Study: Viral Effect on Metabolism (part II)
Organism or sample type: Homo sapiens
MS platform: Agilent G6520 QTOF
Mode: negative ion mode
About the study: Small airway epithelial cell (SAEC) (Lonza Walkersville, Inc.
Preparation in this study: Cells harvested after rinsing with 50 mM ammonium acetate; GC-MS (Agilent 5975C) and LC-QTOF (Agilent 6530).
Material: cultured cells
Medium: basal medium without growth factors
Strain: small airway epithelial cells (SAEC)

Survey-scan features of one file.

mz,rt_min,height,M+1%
312.987,0.12,1.2e3,-
237.091,0.17,2.5e3,-
235.043,0.17,2.1e3,-
221.029,0.17,2.1e3,-
121.028,0.17,1.8e3,-
339.197,0.25,1.3e3,-
271.024,0.28,2.2e3,-
397.136,0.32,1.3e3,-
265.023,0.33,1.3e3,-
194.986,0.37,1.4e3,-
291.100,0.38,1.9e3,-
263.041,0.43,3.1e3,-
337.237,0.43,1.8e3,-
644.958,0.43,1.6e3,-
132.013,0.45,1.3e3,-
344.993,0.45,1.2e3,-
266.150,0.48,1.2e3,-
155.947,0.50,1.3e3,-
366.052,0.52,1.3e3,-
117.000,0.52,1.2e3,-
365.262,0.55,1.5e3,-
263.041,0.62,2.4e3,-
287.098,0.62,1.3e3,-
289.073,0.65,1.3e3,-
347.012,0.65,1.3e3,-
271.020,0.67,2.0e3,-
145.032,0.68,1.2e3,-
194.940,0.70,1.9e3,-
287.102,0.72,1.6e3,-
171.102,0.72,1.2e3,-
339.201,0.75,1.3e3,-
210.921,0.80,1.1e3,-
447.271,0.82,1.5e3,-
116.073,0.83,1.2e3,-
230.991,0.87,3.6e3,-
196.995,0.87,1.4e3,-
263.041,0.88,2.9e3,-
138.022,0.88,1.3e3,-
433.294,0.90,2.3e3,-
165.023,0.90,1.2e3,-
265.027,0.92,1.4e3,-
344.988,0.92,1.4e3,-
352.039,0.95,1.4e3,-
325.185,0.97,1.8e3,-
341.027,0.97,1.6e3,-
156.954,0.98,1.3e3,-
134.974,0.98,1.2e3,-
165.021,1.00,1.7e3,-
372.108,1.00,1.1e3,-
380.975,1.02,2.1e3,-
276.049,1.02,1.4e3,-
423.096,1.03,1.2e3,-
233.002,1.07,2.1e3,-
248.053,1.17,2.1e3,-
230.987,1.18,3.5e3,-
194.988,1.20,1.5e3,-
265.027,1.20,1.5e3,-
330.983,1.22,2.4e3,-
347.012,1.22,1.2e3,-
383.119,1.22,1.2e3,-
366.052,1.22,1.2e3,-
461.290,1.23,1.2e3,-
210.921,1.23,1.1e3,-
287.100,1.25,2.0e3,-
269.044,1.27,1.9e3,-
327.015,1.28,1.9e3,-
430.973,1.30,1.6e3,-
186.974,1.30,1.3e3,-
235.048,1.33,1.3e3,-
312.986,1.38,1.3e3,-
121.027,1.40,1.8e3,-
235.000,1.40,1.2e3,-
165.022,1.42,1.7e3,-
341.028,1.43,1.7e3,-
352.036,1.43,1.5e3,-
316.062,1.43,1.2e3,-
291.100,1.45,1.9e3,-
312.988,1.47,1.2e3,-
210.918,1.48,1.3e3,-
174.958,1.50,1.9e3,-
325.183,1.50,1.7e3,-
315.252,1.50,1.2e3,-
426.286,1.52,1.8e3,-
234.050,1.52,1.7e3,-
180.992,1.53,2.7e3,-
450.356,1.53,2.3e3,33
534.307,1.53,1.4e3,-
452.338,1.53,1.3e3,-
263.099,1.53,1.2e3,-
235.042,1.53,1.2e3,-
430.972,1.55,1.7e3,-
194.986,1.55,1.2e3,-
352.085,1.55,1.2e3,-
422.325,1.55,1.2e3,-
454.315,1.57,3.5e3,35
452.334,1.57,1.6e3,-
679.553,1.57,1.2e3,-
271.022,1.58,2.0e3,-
651.518,1.58,1.4e3,54
625.501,1.58,1.3e3,-
